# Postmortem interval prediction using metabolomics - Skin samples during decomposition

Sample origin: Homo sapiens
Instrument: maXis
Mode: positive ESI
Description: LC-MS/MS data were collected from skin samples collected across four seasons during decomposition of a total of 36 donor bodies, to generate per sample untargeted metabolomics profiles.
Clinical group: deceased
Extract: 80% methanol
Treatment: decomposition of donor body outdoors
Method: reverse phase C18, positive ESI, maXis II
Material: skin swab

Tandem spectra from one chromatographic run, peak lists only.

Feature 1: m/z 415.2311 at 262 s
strong (>30%): 181.0349 415.2312
medium (5-30%): 133.0572 145.9056 163.1241 167.0722 175.1542 177.0534 189.1009 189.1249 206.1328 219.0970 219.1374 221.1521 227.1277 247.2114 258.1696 261.1167 271.1136 271.1601 274.0583 278.2013 297.1094 302.2411 339.1646 341.1554 347.2279 349.2128 361.2469 379.2870 383.2583 395.2085 397.2053 397.2567 400.1877 413.1963

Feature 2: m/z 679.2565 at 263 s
strong (>30%): 337.1084 365.1384
medium (5-30%): 337.0447 338.1064 339.1099 366.1403 367.1216 367.2102 368.1980 677.3823
weak (<5%): 81.0348 97.0441 109.0986 163.0056 167.0468 197.0786 213.1177 223.0988 243.0917 336.1889 337.2064 351.1814 351.1924 351.2181 353.1599 353.2115 365.2027 366.0669 376.1026 403.1877 405.1989 437.2400 471.2013 531.3431 657.3369 677.2554

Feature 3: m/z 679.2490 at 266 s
strong (>30%): 337.1053 365.1335
medium (5-30%): 335.1499 335.1851 337.0642 338.0859 338.1150 349.1960 351.2264 353.2278 366.1386 367.1351
weak (<5%): 97.0975 151.0437 163.0804 167.0976 169.1042 211.1001 215.1141 217.0720 225.9817 247.1264 251.1404 336.1713 336.2410 339.1943 350.1695 353.1292 354.2332 379.1943 383.1476 447.2078 511.2729 597.9337 648.3006 677.3851

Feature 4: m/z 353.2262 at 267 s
strong (>30%): 351.2106
medium (5-30%): 98.9707 98.9856 114.0915 123.0358 139.0795 147.1133 163.0710 164.0805 171.1340 181.1293 187.1038 187.9377 207.1488 227.9416 231.1063 231.1759 233.1166 235.1308 242.1321 259.0897 278.0999 285.0353 293.1663 307.1834 317.1996 319.2227 335.2106 335.2667
weak (<5%): 242.0745 253.1993 275.1723 336.1440 350.9003 351.0746 351.2625

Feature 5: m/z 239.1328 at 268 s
strong (>30%): 98.9819 163.0773
medium (5-30%): 97.0559 98.9580 105.0293 117.0945 164.0663 181.1638 223.1292 239.1324
weak (<5%): 105.0016

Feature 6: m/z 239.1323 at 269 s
strong (>30%): 98.9825 105.0343 163.0747
medium (5-30%): 85.0660 109.1045 117.0964 137.0735 164.0699 176.0893
weak (<5%): 85.0910 96.0883 105.0711 116.0020 160.0159 168.1007 175.1083 184.1888 194.1634 205.1180 222.1824

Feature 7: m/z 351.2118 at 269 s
strong (>30%): 351.2085
medium (5-30%): 111.1010 135.0738 141.1299 161.0848 163.0981 166.0823 189.0902 189.1135 195.1290 206.1116 209.0762 212.1003 219.1437 220.1150 227.1944 243.2023 245.0787 260.2167 261.1699 270.1581 272.1526 276.0508 278.2183 286.1866 287.1148 289.1691 331.1971 333.1716 333.2028 333.3034 335.1709 347.1812 348.9658 349.1962 349.3010

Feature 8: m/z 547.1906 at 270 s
strong (>30%): 337.1024
medium (5-30%): 177.1325 185.1197 227.1304 233.0759 245.0645 247.1416 261.1100 283.0327 301.0256 335.1870 337.0493 338.1124 339.1187 351.2255 369.1210 390.1118 393.1761 414.2377 446.2177 513.1755 545.3020
weak (<5%): 125.1361 153.0522 207.1088 220.1044 231.1300 273.0829 275.1579 356.1449 391.2392 402.2136 410.1850 411.2760 415.2397 531.2912

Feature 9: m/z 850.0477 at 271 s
strong (>30%): 808.0090 850.0574
medium (5-30%): 111.0423 127.1027 195.0996 237.9745 244.9311 263.0980 296.0959 314.1642 319.9241 327.1133 328.9327 331.0138 363.2853 367.8831 371.2261 403.1821 439.2119 441.2073 443.2035 445.1779 451.9633 461.2873 523.1661 523.9465 543.9609 547.2416 655.9323 675.9487 675.9763 693.8956 693.9980 807.9075 808.9323 809.0231

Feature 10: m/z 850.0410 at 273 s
strong (>30%): 807.9940 809.0133 850.0342
medium (5-30%): 123.0441 182.0200 193.9992 213.1173 227.9306 237.1490 238.9619 249.0994 259.0779 263.0281 299.9303 303.0101 320.9147 346.2447 354.1824 359.9498 369.1711 389.1181 403.2637 406.1753 437.2121 470.2841 497.2487 533.2877 655.9146 655.9757 666.2483 675.9232 675.9731 807.7856 807.8599 808.9742 809.8957

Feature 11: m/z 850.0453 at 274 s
strong (>30%): 807.9948 850.0536
medium (5-30%): 139.1265 161.0936 182.9716 202.1287 212.8991 225.9352 228.9210 236.9565 237.1382 245.0698 248.9049 250.9131 255.9678 297.9344 325.1959 359.1512 375.1291 376.1204 411.9630 420.1878 425.2196 436.9464 460.9953 484.3021 504.9214 505.2104 523.9626 525.2833 543.9322 675.9750 759.3996 809.0005 810.0096 847.4575

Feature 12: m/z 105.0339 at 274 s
strong (>30%): 105.0320
medium (5-30%): 105.0020 105.0137 105.0614

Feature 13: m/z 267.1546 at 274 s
strong (>30%): 267.1564
medium (5-30%): 97.0965 127.0740 138.1337 165.2113 189.1525 192.1447 193.1532 204.0324 225.1141 231.1653 233.1430 238.1836 243.0865 249.1109 249.1571 251.1600 251.2081 265.2558

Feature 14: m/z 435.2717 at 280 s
strong (>30%): 128.0650 159.1195 163.1105 167.0726 211.1400 215.1303 225.1039 225.1419 227.1476 233.0613 233.1527 247.1719 258.1383 303.2371 311.1285 323.0912 339.1261 350.1097 373.1736 388.1972 401.2637 415.2556 418.1641 419.2144 433.2242 433.2640
medium (5-30%): 149.0615 153.0785 177.0967 179.1756 226.1231 245.1279 283.1700 303.1615 345.2186 403.1708

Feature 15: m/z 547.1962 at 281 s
strong (>30%): 337.1032
medium (5-30%): 95.0804 97.0089 99.0844 107.0480 118.0854 157.1020 175.1024 177.0975 178.0843 181.0047 184.0909 221.0788 223.1379 225.0728 227.0788 233.0770 235.1741 269.1777 281.0284 281.2132 336.1948 336.9344 338.0774 338.1107 367.2872 376.4092 403.1722 417.1697 457.2578 477.2793 483.1613 545.2715 545.3267
weak (<5%): 271.0870 289.1683

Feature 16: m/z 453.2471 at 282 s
strong (>30%): 109.0692 127.0703 189.1308 197.1310 209.1132 215.0265 227.1224 233.0332 233.0800 265.1417 267.1062 269.1164 433.2534 451.1937 451.2233 451.2635
medium (5-30%): 99.0429 170.1130 201.1129 211.0322 214.9605 225.1591 237.0921 245.0762 251.1634 263.0844 277.1053 294.2134 310.1456 339.1459 365.1491 410.0212 411.2224 437.2668 451.1273 451.3347

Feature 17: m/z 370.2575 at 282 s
strong (>30%): 370.2629
medium (5-30%): 91.0533 111.0461 129.0505 138.0586 143.1110 147.1176 157.0844 157.1078 161.1291 173.0815 174.1292 175.1490 179.1177 179.1417 181.0692 186.1177 189.1206 200.1358 203.1280 227.0697 253.1334 259.2090 263.1400 273.1797 277.1624 277.2265 278.2001 301.0277 305.2113 310.1986 326.2355 347.1903 351.1622 351.2617 354.7245

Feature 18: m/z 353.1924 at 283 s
strong (>30%): 111.0852 113.0972 125.0953 177.1284 193.1046 200.1243 219.0912 254.2086 291.1790 311.1440 333.2110 334.2169 336.1742 351.1585 351.2167
medium (5-30%): 107.0823 133.0891 175.0886 176.0536 181.1064 207.1308 233.0744 235.0621 261.1000 277.2271 287.1767 293.1994 299.1175 303.1403 328.0716 331.1426 335.1777 337.1786 338.1530 350.1566 351.2612

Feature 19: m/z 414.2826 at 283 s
strong (>30%): 414.2766
medium (5-30%): 99.0394 109.1054 165.0168 167.0969 189.1100 190.0834 196.0414 227.0808 227.1156 271.1399 295.2278 300.1985 313.1842 319.1941 363.1603 379.2331 380.2321 380.2726 396.2477 396.3275 397.2062
weak (<5%): 105.0561 157.1095 190.1142 209.0919 227.1527 253.1489 257.0765 273.1072 277.2060 308.0985 310.1950 333.0868 341.1896 412.2864

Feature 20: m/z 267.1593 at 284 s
strong (>30%): 93.0718 97.0666 109.0555 123.1194 137.1293 144.0354 149.1250 150.0424 169.0871 181.0880 187.1305 189.0932 203.1756 207.1022 215.0223 233.1476 241.0605 247.2440 249.1378 249.1836 251.1924 265.1345

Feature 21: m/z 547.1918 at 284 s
strong (>30%): 233.0777 337.1020
medium (5-30%): 183.0983 200.0842 209.0557 215.1275 216.1001 233.0351 233.1171 235.0847 245.1370 245.2101 287.0534 305.0732 305.1684 309.1466 321.1534 325.2046 334.2421 335.0634 335.1383 335.1662 337.0277 338.0529 338.1117 370.3412 371.2089 376.2645 382.1141 440.2261 459.1698 517.1888 544.2501 544.3043 545.2847 545.3299

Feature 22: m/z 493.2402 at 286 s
strong (>30%): 493.2401
medium (5-30%): 101.0654 159.0663 169.1537 171.0990 181.1189 186.0936 195.0826 227.1287 249.1174 263.1648 317.0724 322.1956 330.1818 337.1035 353.2827 375.1326 393.2114 401.1964 413.2565 429.1236 473.2988 491.2495 491.2951
weak (<5%): 133.1008 143.0944 181.0546 193.0253 197.1168 206.1515 209.1566 303.1625 305.1401 305.1685 308.1500 449.2938

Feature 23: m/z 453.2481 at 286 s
strong (>30%): 453.2464
medium (5-30%): 97.0162 97.0639 105.0392 117.0864 149.0625 161.1157 171.1183 172.0974 189.1359 195.1062 198.1442 198.1919 199.1862 204.0736 217.1270 223.0938 223.1692 227.0475 241.0875 250.1584 267.1484 268.1203 275.1360 299.1270 312.1136 373.2599 375.2641 392.2229 416.2994 436.3149 451.1887 451.2522
weak (<5%): 337.1596 351.2112 419.2932

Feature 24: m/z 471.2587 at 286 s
strong (>30%): 227.1265 453.2507
medium (5-30%): 97.0527 99.0410 107.0917 121.0658 123.1171 125.0271 135.1230 163.0806 171.1037 173.0790 177.1293 189.1070 191.1487 219.1751 222.0551 227.0983 233.0641 245.1139 245.1403 247.1369 261.0627 261.1096 265.1446 295.1473 313.0797 326.2411 333.1730 373.1842 451.1964 454.2208 454.2646 469.2227 469.2548 469.3242

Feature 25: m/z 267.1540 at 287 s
strong (>30%): 89.0281 96.0877 135.1169 149.1273 153.0963 182.0850 184.0638 191.1706 205.1375 206.0559 222.9335 225.1284 249.1494 249.1784 250.2013 251.1575 265.1347
medium (5-30%): 121.8671 249.7400

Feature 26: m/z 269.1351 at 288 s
strong (>30%): 93.0739 97.0679 105.0401 113.0954 151.1064 155.0838 155.1133 163.0725 163.1531 169.0647 171.1078 179.0658 207.1425 208.1414 223.1620 250.1626 251.0826 251.1642 251.1954 252.2175 253.1845 262.1337 267.1631
medium (5-30%): 223.0388 262.0264

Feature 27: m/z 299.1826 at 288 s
strong (>30%): 299.1793
medium (5-30%): 89.0583 105.0690 109.0985 120.0864 143.0706 147.1163 151.0831 151.1233 153.0483 161.1161 169.0464 177.1330 178.0404 178.1292 183.0506 183.1292 187.1700 191.1657 195.1243 201.0791 211.0451 229.1955 238.9957 239.2125 241.1526 245.1631 257.2539 258.2546 261.2215 263.1434 275.2593 280.1784 280.2209 280.2438 281.1776

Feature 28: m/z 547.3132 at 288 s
strong (>30%): 337.1044
medium (5-30%): 125.0994 149.0169 154.0493 171.0466 171.1050 176.9914 185.0674 193.1278 217.1489 227.0526 227.1103 233.0694 234.0054 235.1233 245.1081 245.1397 261.1076 335.1974 338.1042 359.1489 359.2033 365.1302 381.2444 509.3111 529.2775 545.2810 545.3211 547.3067
weak (<5%): 149.0883 223.0589 295.2288 349.1629 373.2270 435.2065 444.2825

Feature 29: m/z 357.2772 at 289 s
strong (>30%): 163.0733 312.2509 339.2450 355.2422 355.2766 357.2813
medium (5-30%): 81.0720 99.0269 107.0732 127.0765 135.1145 147.0777 149.1330 152.0339 155.0978 156.1043 161.1301 175.1316 187.1255 191.1120 193.0971 195.1399 199.1560 215.1293 215.1730 225.1108 225.1468 247.1167 257.2024 290.7751 295.2138 313.0870 321.2162 323.2140 328.1747 339.1853

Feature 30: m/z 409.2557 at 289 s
strong (>30%): 123.0842 126.0624 139.0346 159.0801 163.1151 171.1131 173.1382 183.0914 183.1429 187.1214 190.0628 193.1215 209.1309 217.1523 233.1160 235.1766 238.1471 273.1360 314.2103 326.1812 339.2224 340.1928 347.1448 353.2152 372.2292 373.2691 375.2469 375.3097 379.1563 389.2711 390.2739 393.1605 393.2160 407.0931 407.2334
medium (5-30%): 333.1693

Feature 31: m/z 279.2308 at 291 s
strong (>30%): 81.0526 83.0472 91.0508 95.0780 97.0668 109.1017 121.1045 125.0998 141.0960 173.1366 179.1424 181.0935 195.1507 203.0809 205.0871 209.1916 233.1287 233.2291 245.0447 255.1180 261.1954 277.1880
medium (5-30%): 119.0890 175.1522 177.1149 191.1470 209.1534 263.1371

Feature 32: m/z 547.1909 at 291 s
strong (>30%): 233.0811 337.1074 338.1017 545.2921 545.3490
medium (5-30%): 133.0863 141.0861 151.0207 179.1441 207.0697 209.1093 215.0448 219.1459 233.0477 236.1100 240.1065 261.0379 261.0772 269.1823 275.1523 282.1705 305.1682 311.2102 321.2239 337.1953 337.2307 339.0883 339.2103 355.2233 383.1918 417.2440 442.1551 509.3096 510.3346 527.2746 545.2079

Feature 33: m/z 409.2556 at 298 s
strong (>30%): 95.0837 143.1001 163.1146 163.1541 169.1241 171.1058 181.1238 193.0692 197.1934 205.1083 209.0498 211.0676 249.0249 257.0176 265.0988 273.1523 275.2071 289.1476 313.1804 321.2315 323.2087 331.0481 343.2022 360.0795 367.1367 373.1528 375.3026 376.2773 377.1850 387.1695 389.2498 393.2642 393.3284 394.2764 407.1652 407.2954

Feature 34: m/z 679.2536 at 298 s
strong (>30%): 337.1028 365.1329 366.1441
medium (5-30%): 337.1923 338.1088 339.1143 349.1704 351.2284 365.0510 373.1572 677.3646
weak (<5%): 105.0365 123.0814 132.0897 244.9294 253.1331 262.1444 307.1961 336.2297 337.2428 339.1686 351.1942 363.1526 364.1796 365.1996 365.2459 367.1266 367.1970 369.0802 371.2765 385.1818 392.1562 534.3361 580.3647 660.3875 677.3141

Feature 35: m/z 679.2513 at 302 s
strong (>30%): 337.1045 365.1362
medium (5-30%): 335.2179 338.1083 353.1943 366.1375
weak (<5%): 123.0852 175.0888 177.0481 184.0578 192.0701 213.1194 218.1128 229.1400 237.0933 243.0981 247.1458 263.0700 286.1334 315.0945 319.1248 321.1809 331.1354 338.2542 339.2484 353.2360 355.1082 363.1764 364.1483 365.1927 366.0002 366.0635 367.1372 379.1697 663.3737 677.3716

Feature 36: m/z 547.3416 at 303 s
strong (>30%): 337.1039 387.2375
medium (5-30%): 95.0360 99.0793 143.0942 160.9725 167.0779 189.1167 190.1063 196.1339 213.1124 217.1329 227.1137 233.0802 234.0682 245.1390 265.1432 267.1667 276.0813 335.1965 338.0879 338.1154 359.2410 360.2464 363.1629 365.1339 369.2318 388.2208 390.7213 424.3395 461.0369 510.3088 529.3403 545.2094 545.2596 545.3820

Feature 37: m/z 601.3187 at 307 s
strong (>30%): 189.1053 227.1188 227.1309 261.1088 397.2229 413.2149 415.2326 583.2657 583.3129
medium (5-30%): 93.0723 115.0788 162.1229 169.0673 172.1305 187.0884 194.1051 228.1304 249.0871 261.1293 311.2261 321.1523 335.1488 337.1119 366.1457 398.2324 413.1558 414.2242 507.2917 551.3625 565.2919 584.3100 587.3415 598.3267 598.3959 599.2816 601.3126

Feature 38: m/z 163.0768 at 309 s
strong (>30%): 105.0358 163.0737

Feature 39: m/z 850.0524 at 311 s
strong (>30%): 808.0073 850.0598
medium (5-30%): 154.0656 165.1321 165.9436 169.1211 189.9665 196.9726 199.9674 293.1980 295.1320 300.1682 311.9160 317.9402 319.9437 359.9459 361.9256 367.1603 369.1910 393.1343 395.2318 432.2578 446.2426 455.2077 501.3314 508.3045 523.2671 537.2704 563.9418 675.9261 675.9848 676.9988 807.8429 808.9286 809.0013 847.4440

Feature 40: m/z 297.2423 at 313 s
strong (>30%): 247.0840 257.2472 277.2107 279.2299 280.2310 295.2220
medium (5-30%): 99.0802 110.0682 111.1033 121.1011 123.1196 137.1358 138.1293 139.1153 147.0763 147.1100 157.1341 163.1071 165.1269 167.1503 175.1446 179.0602 181.1495 193.1581 194.1683 197.1573 201.1714 205.1593 217.0230 217.1734 221.1467 231.2004 251.2100 261.1675 261.2260 263.0983
